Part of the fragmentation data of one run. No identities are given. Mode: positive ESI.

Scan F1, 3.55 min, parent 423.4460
146.866 | 1.000
268.054 | 0.927
327.774 | 0.803
405.104 | 0.637
398.022 | 0.605
364.139 | 0.598
414.085 | 0.521
375.936 | 0.474
316.054 | 0.453
387.866 | 0.407

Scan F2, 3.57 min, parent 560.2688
217.092 | 1.000
218.029 | 0.251
203.241 | 0.161
296.096 | 0.149
556.741 | 0.149
498.147 | 0.146
541.524 | 0.139
498.977 | 0.133
315.084 | 0.124
475.897 | 0.122

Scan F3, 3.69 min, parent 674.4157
504.170 | 1.000
244.042 | 0.252
505.191 | 0.208
665.459 | 0.096
436.804 | 0.051
528.134 | 0.049
506.190 | 0.041
336.084 | 0.040
627.901 | 0.036
654.778 | 0.036

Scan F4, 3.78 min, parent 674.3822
504.188 | 1.000
505.184 | 0.234
244.076 | 0.226
605.586 | 0.074
422.054 | 0.064
393.211 | 0.053
554.335 | 0.045
245.043 | 0.045
575.996 | 0.043
633.334 | 0.041

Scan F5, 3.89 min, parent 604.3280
489.152 | 1.000
490.143 | 0.188
461.185 | 0.171
360.148 | 0.088
326.054 | 0.059
587.174 | 0.052
261.066 | 0.048
443.084 | 0.045
491.171 | 0.041
227.020 | 0.041

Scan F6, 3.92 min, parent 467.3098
423.248 | 1.000
449.114 | 0.941
421.022 | 0.538
132.090 | 0.427
422.334 | 0.357
251.241 | 0.340
421.370 | 0.316
389.934 | 0.311
374.147 | 0.290
382.337 | 0.262

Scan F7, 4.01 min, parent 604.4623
489.163 | 1.000
490.217 | 0.303
326.104 | 0.209
461.144 | 0.208
226.968 | 0.096
360.082 | 0.092
169.191 | 0.070
594.147 | 0.055
209.020 | 0.053
586.140 | 0.052

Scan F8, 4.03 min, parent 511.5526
467.175 | 1.000
312.087 | 0.752
501.177 | 0.538
468.207 | 0.529
495.133 | 0.482
213.026 | 0.341
449.227 | 0.325
450.272 | 0.301
261.022 | 0.295
423.253 | 0.272

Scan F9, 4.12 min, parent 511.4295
494.198 | 1.000
466.953 | 0.988
312.074 | 0.905
495.195 | 0.785
480.803 | 0.748
355.713 | 0.715
473.905 | 0.683
450.080 | 0.682
311.272 | 0.669
464.411 | 0.625

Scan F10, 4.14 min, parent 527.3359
509.177 | 1.000
439.202 | 0.771
429.165 | 0.763
512.272 | 0.726
489.173 | 0.700
490.580 | 0.663
492.991 | 0.605
395.178 | 0.583
484.103 | 0.550
480.929 | 0.542

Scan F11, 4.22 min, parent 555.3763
511.193 | 1.000
491.221 | 0.263
538.165 | 0.209
539.314 | 0.180
219.128 | 0.177
493.480 | 0.169
512.382 | 0.160
538.709 | 0.155
449.148 | 0.139
423.236 | 0.135

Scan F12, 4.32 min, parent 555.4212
511.150 | 1.000
425.059 | 0.406
534.209 | 0.304
424.180 | 0.257
509.898 | 0.252
535.966 | 0.252
493.151 | 0.212
521.144 | 0.201
507.928 | 0.189
361.054 | 0.180

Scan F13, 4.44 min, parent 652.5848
440.180 | 1.000
244.082 | 0.532
245.077 | 0.146
427.205 | 0.139
409.257 | 0.102
441.164 | 0.102
618.073 | 0.086
617.073 | 0.083
616.080 | 0.078
621.835 | 0.067

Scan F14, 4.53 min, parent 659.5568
489.151 | 1.000
245.072 | 0.340
490.163 | 0.304
415.177 | 0.203
387.148 | 0.068
594.491 | 0.058
246.062 | 0.047
217.017 | 0.045
585.022 | 0.043
512.125 | 0.043

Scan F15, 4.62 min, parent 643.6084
447.199 | 1.000
599.188 | 0.884
581.132 | 0.791
472.159 | 0.423
604.019 | 0.379
259.075 | 0.352
624.741 | 0.296
581.905 | 0.295
406.240 | 0.290
605.027 | 0.277

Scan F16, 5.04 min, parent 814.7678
797.407 | 1.000
797.047 | 0.342
798.449 | 0.300
768.903 | 0.155
777.148 | 0.119
795.966 | 0.115
758.835 | 0.107
803.807 | 0.092
717.960 | 0.091
774.906 | 0.090

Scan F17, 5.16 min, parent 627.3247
383.185 | 1.000
229.054 | 0.316
286.057 | 0.151
384.183 | 0.137
582.040 | 0.089
617.134 | 0.085
415.197 | 0.084
478.466 | 0.069
554.022 | 0.056
576.617 | 0.056

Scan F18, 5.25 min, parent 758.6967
588.202 | 1.000
344.149 | 0.320
589.213 | 0.259
345.123 | 0.059
740.241 | 0.043
641.208 | 0.031
227.031 | 0.029
590.205 | 0.022
471.231 | 0.021
587.808 | 0.020

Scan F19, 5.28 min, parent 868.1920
722.383 | 1.000
866.437 | 0.857
850.463 | 0.514
720.378 | 0.433
723.373 | 0.306
721.362 | 0.288
414.345 | 0.280
412.262 | 0.208
851.388 | 0.121
851.702 | 0.085

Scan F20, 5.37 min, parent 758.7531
588.148 | 1.000
344.083 | 0.205
740.305 | 0.157
589.141 | 0.107
721.832 | 0.095
630.236 | 0.091
718.448 | 0.088
644.147 | 0.086
714.198 | 0.084
723.897 | 0.081

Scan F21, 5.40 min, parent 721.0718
576.314 | 1.000
704.373 | 0.997
574.276 | 0.934
412.277 | 0.767
575.323 | 0.564
577.366 | 0.405
414.284 | 0.351
415.346 | 0.259
574.417 | 0.217
380.209 | 0.181

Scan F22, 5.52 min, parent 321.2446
261.040 | 1.000
302.021 | 0.280
262.045 | 0.186
301.050 | 0.054
303.014 | 0.042
304.999 | 0.030
272.948 | 0.024
263.962 | 0.016
291.995 | 0.014
273.953 | 0.013

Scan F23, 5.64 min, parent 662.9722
341.048 | 1.000
343.022 | 0.861
342.046 | 0.387
344.014 | 0.175
393.392 | 0.012
625.066 | 0.010

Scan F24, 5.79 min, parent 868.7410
722.409 | 1.000
706.402 | 0.908
850.453 | 0.690
866.437 | 0.573
398.348 | 0.482
707.405 | 0.384
723.396 | 0.378
851.460 | 0.295
399.335 | 0.157
724.411 | 0.120

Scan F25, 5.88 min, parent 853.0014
706.426 | 1.000
707.391 | 0.512
398.327 | 0.294
708.328 | 0.067
399.360 | 0.061
560.418 | 0.019
380.412 | 0.018
560.215 | 0.017
561.227 | 0.014
708.569 | 0.013

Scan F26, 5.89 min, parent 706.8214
560.324 | 1.000
561.291 | 0.368
398.332 | 0.353
399.339 | 0.093
562.309 | 0.092
380.349 | 0.066
366.379 | 0.034
400.310 | 0.019
381.357 | 0.019
253.072 | 0.011

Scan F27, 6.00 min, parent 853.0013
706.423 | 1.000
707.373 | 0.536
398.334 | 0.270
708.455 | 0.077
399.343 | 0.077
560.317 | 0.036
561.366 | 0.030
380.316 | 0.016
709.351 | 0.014
366.289 | 0.013

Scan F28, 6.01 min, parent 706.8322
560.329 | 1.000
398.325 | 0.466
561.331 | 0.432
399.296 | 0.109
562.387 | 0.076
380.279 | 0.045
381.350 | 0.032
366.292 | 0.023
400.272 | 0.021
704.422 | 0.020

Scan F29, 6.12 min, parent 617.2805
575.028 | 1.000
547.079 | 0.437
576.016 | 0.314
548.073 | 0.196
549.026 | 0.044
576.962 | 0.039
589.061 | 0.023
531.093 | 0.019
571.071 | 0.016
599.045 | 0.014

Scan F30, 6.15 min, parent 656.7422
356.964 | 1.000
357.985 | 0.120
511.159 | 0.109
539.024 | 0.080
397.084 | 0.073
613.125 | 0.071
619.959 | 0.071
641.935 | 0.070
494.084 | 0.065
356.015 | 0.063

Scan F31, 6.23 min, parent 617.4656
575.014 | 1.000
547.077 | 0.449
576.014 | 0.306
548.026 | 0.208
577.022 | 0.076
549.020 | 0.074
599.038 | 0.022
588.984 | 0.020
573.013 | 0.015

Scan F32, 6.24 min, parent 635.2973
575.044 | 1.000
533.002 | 0.958
616.985 | 0.846
575.989 | 0.421
534.057 | 0.267
618.042 | 0.262
547.057 | 0.213
592.985 | 0.186
357.052 | 0.140
300.980 | 0.084

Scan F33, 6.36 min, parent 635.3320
519.025 | 1.000
575.058 | 0.447
617.012 | 0.381
491.063 | 0.375
533.043 | 0.361
531.076 | 0.336
549.045 | 0.329
593.002 | 0.283
301.043 | 0.185
576.015 | 0.163

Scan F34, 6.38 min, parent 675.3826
615.041 | 1.000
657.012 | 0.985
356.971 | 0.542
631.042 | 0.499
658.051 | 0.336
312.988 | 0.287
616.010 | 0.283
613.024 | 0.199
639.048 | 0.167
655.262 | 0.158

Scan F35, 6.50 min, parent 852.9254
706.411 | 1.000
707.381 | 0.385
398.316 | 0.182
708.350 | 0.089
850.479 | 0.056
399.289 | 0.055
560.293 | 0.028
380.327 | 0.028
704.395 | 0.024
561.416 | 0.021

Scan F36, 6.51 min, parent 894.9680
748.425 | 1.000
749.388 | 0.417
750.401 | 0.080
380.297 | 0.066
834.326 | 0.043
398.383 | 0.042
659.072 | 0.042
602.407 | 0.039
586.235 | 0.039
857.993 | 0.029

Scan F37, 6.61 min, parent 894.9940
748.439 | 1.000
749.457 | 0.412
750.441 | 0.184
856.895 | 0.160
834.486 | 0.138
859.024 | 0.106
830.085 | 0.078
796.945 | 0.076
892.510 | 0.076
876.098 | 0.073

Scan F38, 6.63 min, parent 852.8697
706.400 | 1.000
707.398 | 0.423
398.305 | 0.205
708.462 | 0.102
399.295 | 0.062
816.164 | 0.034
414.071 | 0.026
603.060 | 0.025
561.405 | 0.023
601.997 | 0.022

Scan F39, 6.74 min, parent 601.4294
533.022 | 1.000
559.056 | 0.375
531.075 | 0.194
560.970 | 0.164
560.009 | 0.135
583.012 | 0.134
584.932 | 0.074
584.044 | 0.070
541.049 | 0.062
542.990 | 0.054

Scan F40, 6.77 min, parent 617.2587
575.010 | 1.000
547.053 | 0.369
576.012 | 0.266
548.073 | 0.179
600.003 | 0.140
588.038 | 0.093
588.978 | 0.073
599.001 | 0.065
570.109 | 0.057
559.059 | 0.055

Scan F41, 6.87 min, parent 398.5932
157.020 | 1.000
368.115 | 0.659
327.317 | 0.446
382.177 | 0.425
145.055 | 0.332
309.272 | 0.241
119.138 | 0.235
126.092 | 0.231
155.084 | 0.222
168.959 | 0.204

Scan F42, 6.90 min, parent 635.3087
575.049 | 1.000
557.006 | 0.627
532.965 | 0.552
534.060 | 0.334
598.957 | 0.328
529.064 | 0.317
600.056 | 0.259
571.044 | 0.244
300.998 | 0.231
575.992 | 0.213

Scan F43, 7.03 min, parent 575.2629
557.037 | 1.000
505.078 | 0.920
545.029 | 0.758
547.006 | 0.518
529.048 | 0.432
515.049 | 0.401
558.018 | 0.332
506.044 | 0.260
546.039 | 0.248
533.062 | 0.223

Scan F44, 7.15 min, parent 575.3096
441.240 | 1.000
557.032 | 0.459
545.025 | 0.224
505.061 | 0.159
558.110 | 0.153
515.006 | 0.136
559.096 | 0.135
532.992 | 0.118
517.136 | 0.096
529.085 | 0.092

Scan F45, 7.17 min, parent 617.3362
574.997 | 1.000
576.000 | 0.361
547.016 | 0.325
559.050 | 0.320
600.079 | 0.197
573.951 | 0.177
560.080 | 0.145
547.976 | 0.124
300.070 | 0.086
601.132 | 0.083

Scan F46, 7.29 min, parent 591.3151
551.068 | 1.000
548.084 | 0.394
573.042 | 0.350
533.074 | 0.333
530.035 | 0.222
513.032 | 0.219
531.052 | 0.168
549.065 | 0.143
575.043 | 0.124
574.085 | 0.094

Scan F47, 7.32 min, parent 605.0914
315.012 | 1.000
545.076 | 0.658
561.064 | 0.585
563.031 | 0.553
586.009 | 0.482
586.998 | 0.409
519.100 | 0.252
574.991 | 0.243
562.080 | 0.204
545.954 | 0.202

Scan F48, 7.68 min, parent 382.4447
353.179 | 1.000
362.852 | 0.985
336.928 | 0.889
364.126 | 0.738
338.981 | 0.731
316.116 | 0.709
279.280 | 0.683
241.990 | 0.590
342.991 | 0.582
336.116 | 0.577

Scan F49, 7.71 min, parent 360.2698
342.174 | 1.000
333.785 | 0.268
324.099 | 0.220
358.295 | 0.213
341.268 | 0.203
232.129 | 0.201
343.096 | 0.155
220.178 | 0.148
186.080 | 0.148
306.188 | 0.141

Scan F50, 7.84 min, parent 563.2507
545.005 | 1.000
546.055 | 0.347
520.032 | 0.327
519.053 | 0.102
547.094 | 0.071
521.101 | 0.053
544.196 | 0.047
517.016 | 0.031
518.392 | 0.022
502.240 | 0.022

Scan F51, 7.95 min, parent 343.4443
240.201 | 1.000
326.137 | 0.227
241.183 | 0.144
308.157 | 0.138
284.254 | 0.043
202.107 | 0.033
324.115 | 0.025
328.053 | 0.024
184.062 | 0.024
306.192 | 0.020

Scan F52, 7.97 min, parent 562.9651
503.012 | 1.000
543.038 | 0.581
501.083 | 0.500
519.057 | 0.470
544.970 | 0.395
546.036 | 0.371
544.039 | 0.258
504.038 | 0.242
518.055 | 0.231
488.057 | 0.172

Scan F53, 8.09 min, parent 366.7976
349.323 | 1.000
347.273 | 0.982
348.250 | 0.833
232.976 | 0.736
126.117 | 0.606
326.022 | 0.567
280.022 | 0.562
350.250 | 0.556
343.772 | 0.546
351.087 | 0.538

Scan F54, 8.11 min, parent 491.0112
462.048 | 1.000
447.034 | 0.851
476.003 | 0.761
432.100 | 0.500
471.302 | 0.484
474.291 | 0.352
445.094 | 0.335
459.998 | 0.329
473.188 | 0.323
475.236 | 0.314

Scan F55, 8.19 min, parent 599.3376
557.028 | 1.000
529.061 | 0.398
558.001 | 0.315
556.054 | 0.298
530.103 | 0.125
559.016 | 0.085
555.075 | 0.045
541.023 | 0.042
531.060 | 0.031
583.042 | 0.025

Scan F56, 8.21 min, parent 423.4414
295.105 | 1.000
369.118 | 0.922
351.043 | 0.847
405.200 | 0.695
257.131 | 0.474
251.156 | 0.439
400.104 | 0.382
377.217 | 0.265
228.920 | 0.263
395.900 | 0.256

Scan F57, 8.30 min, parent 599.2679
509.277 | 1.000
557.022 | 0.823
510.244 | 0.469
556.033 | 0.315
529.036 | 0.314
559.013 | 0.203
557.978 | 0.195
541.029 | 0.193
353.188 | 0.174
583.047 | 0.154

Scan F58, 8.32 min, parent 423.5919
405.196 | 1.000
363.263 | 0.814
407.256 | 0.618
406.241 | 0.497
380.267 | 0.268
377.293 | 0.264
261.101 | 0.255
324.275 | 0.247
243.116 | 0.234
171.057 | 0.205

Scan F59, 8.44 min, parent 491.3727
476.004 | 1.000
473.038 | 0.900
446.991 | 0.776
462.001 | 0.514
472.207 | 0.509
444.026 | 0.454
477.024 | 0.400
448.041 | 0.384
462.982 | 0.317
445.019 | 0.283

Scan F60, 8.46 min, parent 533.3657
500.312 | 1.000
346.988 | 0.759
514.255 | 0.537
515.029 | 0.337
516.177 | 0.244
515.267 | 0.198
501.318 | 0.197
371.210 | 0.190
484.167 | 0.178
497.157 | 0.171

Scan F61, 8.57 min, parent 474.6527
456.296 | 1.000
294.246 | 0.293
276.267 | 0.267
457.271 | 0.262
295.275 | 0.061
458.283 | 0.058
259.298 | 0.052
277.295 | 0.046
147.165 | 0.026
278.330 | 0.024

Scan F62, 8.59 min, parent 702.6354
541.208 | 1.000
441.144 | 0.384
542.167 | 0.225
395.200 | 0.173
244.062 | 0.143
280.122 | 0.126
423.241 | 0.067
262.050 | 0.052
684.723 | 0.044
523.153 | 0.042

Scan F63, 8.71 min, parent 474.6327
460.000 | 1.000
457.133 | 0.918
456.280 | 0.735
455.270 | 0.573
446.043 | 0.491
447.095 | 0.334
460.964 | 0.224
457.962 | 0.181
294.237 | 0.176
432.031 | 0.172

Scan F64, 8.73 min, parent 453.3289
434.305 | 1.000
436.218 | 0.543
435.786 | 0.517
223.147 | 0.478
435.064 | 0.466
380.023 | 0.465
410.955 | 0.449
442.710 | 0.406
355.205 | 0.396
373.263 | 0.396

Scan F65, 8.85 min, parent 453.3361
435.275 | 1.000
436.219 | 0.998
283.266 | 0.497
437.252 | 0.460
189.991 | 0.431
379.119 | 0.397
379.931 | 0.391
444.178 | 0.293
435.804 | 0.291
336.324 | 0.289

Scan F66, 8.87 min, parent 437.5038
418.244 | 1.000
303.066 | 0.924
420.116 | 0.776
419.284 | 0.733
403.103 | 0.669
421.088 | 0.609
393.211 | 0.451
319.147 | 0.400
181.116 | 0.392
293.865 | 0.371

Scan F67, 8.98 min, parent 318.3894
300.265 | 1.000
282.269 | 0.539
301.267 | 0.154
283.251 | 0.141
270.309 | 0.058
265.239 | 0.058
264.241 | 0.036
266.255 | 0.021
252.231 | 0.017
135.097 | 0.011

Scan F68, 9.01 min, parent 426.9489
245.189 | 1.000
173.091 | 0.300
174.128 | 0.197
246.191 | 0.124
297.193 | 0.077
244.236 | 0.051
243.165 | 0.046
159.058 | 0.022
175.074 | 0.018
147.090 | 0.018

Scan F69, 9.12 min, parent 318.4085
300.217 | 1.000
282.270 | 0.747
283.276 | 0.198
219.026 | 0.194
301.184 | 0.141
299.205 | 0.134
265.182 | 0.121
121.111 | 0.082
270.248 | 0.082
298.267 | 0.074

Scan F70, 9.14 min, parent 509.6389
150.040 | 1.000
493.147 | 0.137
491.194 | 0.124
492.124 | 0.121
360.138 | 0.096
411.230 | 0.083
151.023 | 0.065
342.094 | 0.057
423.084 | 0.053
501.491 | 0.050

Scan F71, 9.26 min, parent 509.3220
150.023 | 1.000
491.142 | 0.792
411.050 | 0.518
492.234 | 0.472
394.206 | 0.467
487.180 | 0.426
465.240 | 0.387
469.460 | 0.380
315.147 | 0.361
488.977 | 0.304

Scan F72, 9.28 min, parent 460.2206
441.271 | 1.000
442.290 | 0.505
443.210 | 0.178
384.173 | 0.119
286.105 | 0.075
426.296 | 0.071
444.105 | 0.069
175.158 | 0.058
350.024 | 0.042
402.191 | 0.041

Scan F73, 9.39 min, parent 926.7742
846.507 | 1.000
768.494 | 0.573
769.476 | 0.128
847.524 | 0.104
768.118 | 0.030
847.030 | 0.020
844.678 | 0.018
435.402 | 0.016
750.495 | 0.016
417.249 | 0.014

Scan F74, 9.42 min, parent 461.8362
444.199 | 1.000
360.181 | 0.841
342.172 | 0.591
445.172 | 0.375
426.195 | 0.204
332.154 | 0.198
414.190 | 0.174
402.179 | 0.167
361.228 | 0.161
343.151 | 0.154

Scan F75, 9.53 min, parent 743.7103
713.294 | 1.000
569.220 | 0.723
714.314 | 0.358
539.149 | 0.288
570.171 | 0.178
567.207 | 0.149
683.275 | 0.146
551.224 | 0.146
365.114 | 0.130
509.186 | 0.101

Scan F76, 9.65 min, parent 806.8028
742.295 | 1.000
743.281 | 0.410
744.300 | 0.109
600.522 | 0.013
786.391 | 0.012
745.191 | 0.011
787.288 | 0.010

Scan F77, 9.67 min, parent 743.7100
713.299 | 1.000
569.240 | 0.655
714.280 | 0.498
539.193 | 0.322
567.174 | 0.233
683.311 | 0.161
725.388 | 0.148
684.413 | 0.146
570.149 | 0.135
395.076 | 0.130

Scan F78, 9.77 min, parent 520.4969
502.284 | 1.000
503.294 | 0.263
184.054 | 0.208
504.215 | 0.056
258.117 | 0.020
184.994 | 0.018
264.084 | 0.013
501.246 | 0.012
243.115 | 0.012
504.421 | 0.011

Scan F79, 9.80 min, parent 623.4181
349.122 | 1.000
469.105 | 0.521
419.128 | 0.422
604.278 | 0.237
581.016 | 0.214
604.925 | 0.207
577.009 | 0.171
563.099 | 0.146
621.360 | 0.145
606.028 | 0.133

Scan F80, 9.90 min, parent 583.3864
541.036 | 1.000
564.995 | 0.514
542.057 | 0.311
566.025 | 0.157
523.048 | 0.063
551.007 | 0.042
526.077 | 0.034
549.951 | 0.031
542.997 | 0.030
566.989 | 0.025

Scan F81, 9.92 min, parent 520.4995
502.238 | 1.000
503.219 | 0.843
184.035 | 0.651
432.212 | 0.444
504.324 | 0.205
356.414 | 0.155
501.308 | 0.151
421.399 | 0.140
501.122 | 0.138
510.874 | 0.130

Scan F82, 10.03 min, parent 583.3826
541.049 | 1.000
565.031 | 0.746
542.030 | 0.334
566.031 | 0.211
523.061 | 0.086
567.027 | 0.059
543.023 | 0.055
549.985 | 0.036
524.059 | 0.023
537.005 | 0.023

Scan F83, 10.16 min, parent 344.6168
284.292 | 1.000
240.260 | 0.644
320.375 | 0.274
322.987 | 0.244
246.109 | 0.221
301.109 | 0.212
266.149 | 0.204
120.157 | 0.191
322.102 | 0.189
201.209 | 0.187

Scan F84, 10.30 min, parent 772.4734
742.266 | 1.000
743.210 | 0.704
609.142 | 0.412
610.133 | 0.306
413.103 | 0.236
713.253 | 0.203
414.114 | 0.152
724.242 | 0.130
725.267 | 0.113
598.127 | 0.102

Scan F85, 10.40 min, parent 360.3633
342.170 | 1.000
332.195 | 0.345
343.177 | 0.163
175.201 | 0.158
177.113 | 0.080
333.193 | 0.075
186.050 | 0.052
156.063 | 0.031
176.200 | 0.030
130.039 | 0.029

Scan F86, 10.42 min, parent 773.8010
742.242 | 1.000
743.237 | 0.653
609.059 | 0.345
610.165 | 0.341
744.253 | 0.289
416.142 | 0.288
745.207 | 0.242
413.128 | 0.188
713.189 | 0.185
414.074 | 0.129

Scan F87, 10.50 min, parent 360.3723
342.172 | 1.000
332.212 | 0.276
343.173 | 0.205
175.164 | 0.158
177.136 | 0.069
186.107 | 0.056
333.203 | 0.043
170.098 | 0.035
130.108 | 0.031
156.076 | 0.030

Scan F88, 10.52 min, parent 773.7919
742.243 | 1.000
743.277 | 0.649
609.135 | 0.425
744.236 | 0.385
610.110 | 0.313
662.323 | 0.223
413.114 | 0.208
745.266 | 0.196
661.377 | 0.192
416.114 | 0.189

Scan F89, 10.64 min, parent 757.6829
727.252 | 1.000
697.290 | 0.605
728.296 | 0.392
698.267 | 0.249
726.462 | 0.064
741.328 | 0.062
739.393 | 0.048
698.415 | 0.042
738.394 | 0.042
725.284 | 0.042

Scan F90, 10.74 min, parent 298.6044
269.397 | 1.000
281.008 | 0.722
279.241 | 0.716

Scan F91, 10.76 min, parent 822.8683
661.255 | 1.000
384.129 | 0.583
645.217 | 0.417
662.232 | 0.393
400.150 | 0.384
561.134 | 0.340
545.229 | 0.172
646.237 | 0.172
385.089 | 0.150
266.061 | 0.116

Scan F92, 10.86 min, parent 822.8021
764.270 | 1.000
663.269 | 0.593
765.221 | 0.411
661.251 | 0.407
384.109 | 0.223
400.111 | 0.181
563.232 | 0.158
561.238 | 0.140
662.180 | 0.139
645.250 | 0.111

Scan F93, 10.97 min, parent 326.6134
186.194 | 1.000
187.183 | 0.108
184.116 | 0.026
309.234 | 0.016
130.897 | 0.015
226.084 | 0.013
308.146 | 0.012

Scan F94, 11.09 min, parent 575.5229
455.324 | 1.000
495.270 | 0.259
456.308 | 0.197
457.287 | 0.051
239.063 | 0.048
471.315 | 0.047
496.218 | 0.030
411.355 | 0.021
407.324 | 0.017
558.247 | 0.016

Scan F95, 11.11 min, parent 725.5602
435.292 | 1.000
695.372 | 0.822
453.308 | 0.582
423.321 | 0.314
723.271 | 0.276
707.325 | 0.269
436.308 | 0.241
405.275 | 0.239
709.250 | 0.223
696.209 | 0.218

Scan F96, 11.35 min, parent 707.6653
587.370 | 1.000
588.367 | 0.305
589.349 | 0.089
688.344 | 0.023
543.377 | 0.019
627.214 | 0.018
619.259 | 0.018
525.318 | 0.016
696.648 | 0.014
705.425 | 0.014

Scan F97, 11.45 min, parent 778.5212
617.243 | 1.000
356.101 | 0.414
618.174 | 0.292
384.120 | 0.258
517.186 | 0.254
545.194 | 0.190
518.156 | 0.104
357.163 | 0.103
266.085 | 0.088
619.203 | 0.073

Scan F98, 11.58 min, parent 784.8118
262.113 | 1.000
244.106 | 0.461
523.278 | 0.200
362.175 | 0.134
541.136 | 0.131
263.090 | 0.122
234.071 | 0.107
245.153 | 0.095
623.281 | 0.083
524.234 | 0.079

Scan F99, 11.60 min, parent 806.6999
645.226 | 1.000
384.161 | 0.946
545.219 | 0.374
646.202 | 0.260
385.140 | 0.194
266.066 | 0.125
546.162 | 0.081
284.095 | 0.053
647.224 | 0.051
402.104 | 0.045

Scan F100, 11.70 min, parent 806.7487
645.244 | 1.000
384.151 | 0.822
545.200 | 0.343
646.215 | 0.250
385.130 | 0.188
546.204 | 0.103
266.097 | 0.096
284.085 | 0.044
402.168 | 0.040
386.181 | 0.031

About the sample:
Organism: Fungi
Instrument: amaZon X
Preparation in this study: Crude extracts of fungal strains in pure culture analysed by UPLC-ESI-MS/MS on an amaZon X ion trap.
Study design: Crude extracts of many fungal strains isolated from plant root endosphere were profiled by UPLC-ESI-MS/MS for chemotaxonomy. Each run is a different strain in pure culture.
This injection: method: UPLC-ESI-MS/MS, amaZon X; setting: root endosphere isolate; material: crude extract of pure fungal culture
Data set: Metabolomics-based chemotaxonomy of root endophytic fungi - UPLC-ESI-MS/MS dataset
